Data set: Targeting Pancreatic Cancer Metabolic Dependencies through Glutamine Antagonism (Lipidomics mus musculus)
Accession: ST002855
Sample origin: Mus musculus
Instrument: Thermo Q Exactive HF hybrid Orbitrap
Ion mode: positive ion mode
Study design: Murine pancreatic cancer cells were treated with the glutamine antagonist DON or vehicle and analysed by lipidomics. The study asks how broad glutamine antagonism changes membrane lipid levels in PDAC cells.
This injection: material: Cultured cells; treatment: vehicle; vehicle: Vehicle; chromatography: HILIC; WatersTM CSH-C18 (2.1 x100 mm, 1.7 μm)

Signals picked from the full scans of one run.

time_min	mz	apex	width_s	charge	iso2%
7.64	440.4100	4.1e4	8	1	-
7.64	819.5153	2.4e4	8	1	-
7.64	841.4972	1.6e4	8	1	-
7.66	437.4103	7.4e4	7	1	-
7.66	776.2330	6.1e4	8	1	50
7.66	817.2596	2.7e4	8	1	51
7.66	495.4633	2.6e4	7	1	-
7.66	469.3862	1.6e4	7	-	-
7.70	424.4261	1.9e5	7	1	-
7.70	752.5231	7.6e4	7	1	11
7.70	662.4763	3.8e4	20	1	-
7.70	467.4937	1.9e4	7	1	-
7.70	547.4723	1.4e4	13	1	-
7.72	388.3549	1.1e5	7	1	-
7.72	453.4778	5.0e4	7	1	-
7.72	394.3011	1.5e4	220	-	-
7.72	667.4314	1.4e4	12	1	-
7.77	840.5754	2.5e4	8	1	-
7.77	636.4966	2.2e4	12	1	-
7.77	845.5310	1.6e4	7	1	-
7.81	881.5158	2.0e4	8	1	-
7.83	900.5603	5.2e4	7	1	13
7.83	905.5160	3.0e4	8	1	-
7.83	876.5604	3.0e4	8	1	-
7.83	927.4977	1.8e4	7	1	-
7.83	623.5039	1.8e4	8	1	-
7.86	850.5446	4.2e4	8	1	-
7.86	573.4881	3.2e4	8	1	-
7.86	704.5137	3.0e4	11	1	-
7.86	855.5002	2.9e4	8	1	-
7.86	877.4824	1.8e4	8	1	-
7.86	833.5182	1.3e4	8	1	-
7.88	725.4928	1.3e4	11	-	-
7.92	927.4270	9.3e4	8	1	19
7.92	869.3736	8.0e4	7	1	17
7.92	886.4003	6.0e4	8	1	19
7.92	891.3555	4.5e4	8	1	20
7.92	907.3297	1.9e4	7	1	-
7.94	690.5074	6.5e4	18	1	11
7.94	499.2789	5.6e4	7	1	-
7.97	597.9369	1.5e5	5	1	-
7.97	555.8898	1.5e5	5	1	-
7.97	778.5387	1.3e5	8	1	12
7.97	578.9056	8.5e4	5	1	-
7.97	535.3502	7.8e4	7	1	-
7.97	535.8838	6.9e4	5	-	-
7.97	537.9154	5.3e4	5	-	-
7.97	554.9059	3.9e4	5	-	-
7.97	553.8945	3.2e4	5	-	-
7.97	595.9431	2.4e4	5	-	-
7.97	619.9190	2.4e4	5	-	-
7.97	619.8828	1.7e4	5	-	-
7.97	576.9104	1.5e4	7	-	-
7.97	800.5202	1.4e4	8	-	-
8.03	728.5230	1.3e5	12	-	-
8.03	790.5599	4.7e4	12	1	14
8.03	808.5128	4.0e4	8	-	-
8.03	795.5151	3.2e4	12	1	-
8.03	817.4972	2.1e4	12	1	-
8.03	750.5049	1.6e4	9	1	-
8.03	773.5332	1.6e4	12	1	-
8.05	926.5759	4.2e4	9	1	21
8.05	931.5316	2.6e4	9	1	21
8.05	903.4980	1.8e4	9	1	-
8.05	953.5129	1.5e4	8	1	-
8.05	649.5195	1.4e4	11	1	-
8.08	876.5603	6.3e4	8	1	-
8.08	881.5157	3.6e4	9	1	13
8.08	599.5039	3.0e4	9	1	-
8.08	859.5337	1.7e4	9	1	-
8.10	597.9369	1.3e5	5	1	-
8.10	578.9057	8.7e4	5	1	-
8.10	533.8848	7.8e4	5	1	89
8.10	593.9060	3.0e4	7	-	-
8.10	593.9426	2.7e4	5	-	-
8.10	554.9063	2.5e4	5	-	-
8.10	619.9190	2.2e4	5	-	-
8.10	553.8944	2.2e4	5	-	-
8.10	556.8921	1.9e4	5	-	-
8.10	574.9116	1.9e4	5	-	-
8.10	576.9103	1.5e4	5	-	-
8.16	662.5125	4.0e4	17	1	10
8.19	834.5287	6.5e4	12	-	-
8.19	706.5387	1.6e4	11	1	-
8.21	826.5447	1.1e5	9	1	17
8.21	549.4880	1.1e5	9	1	6
8.21	856.5106	1.8e4	12	-	-
8.21	938.4596	1.7e4	8	1	-
8.21	608.4651	1.5e4	8	1	-
8.23	831.5000	8.8e4	9	1	13
8.23	809.5182	5.4e4	9	1	11
8.23	853.4819	4.9e4	9	1	11
8.23	540.4626	4.1e4	7	1	-
8.23	598.5159	2.8e4	7	1	-
8.23	384.3836	1.7e4	7	-	-
8.23	886.5812	1.6e4	11	1	-
8.25	716.5231	8.3e4	17	1	13
8.25	869.5545	3.2e4	9	1	18
8.25	891.5363	1.9e4	9	1	-
8.25	609.5246	1.8e4	9	1	-
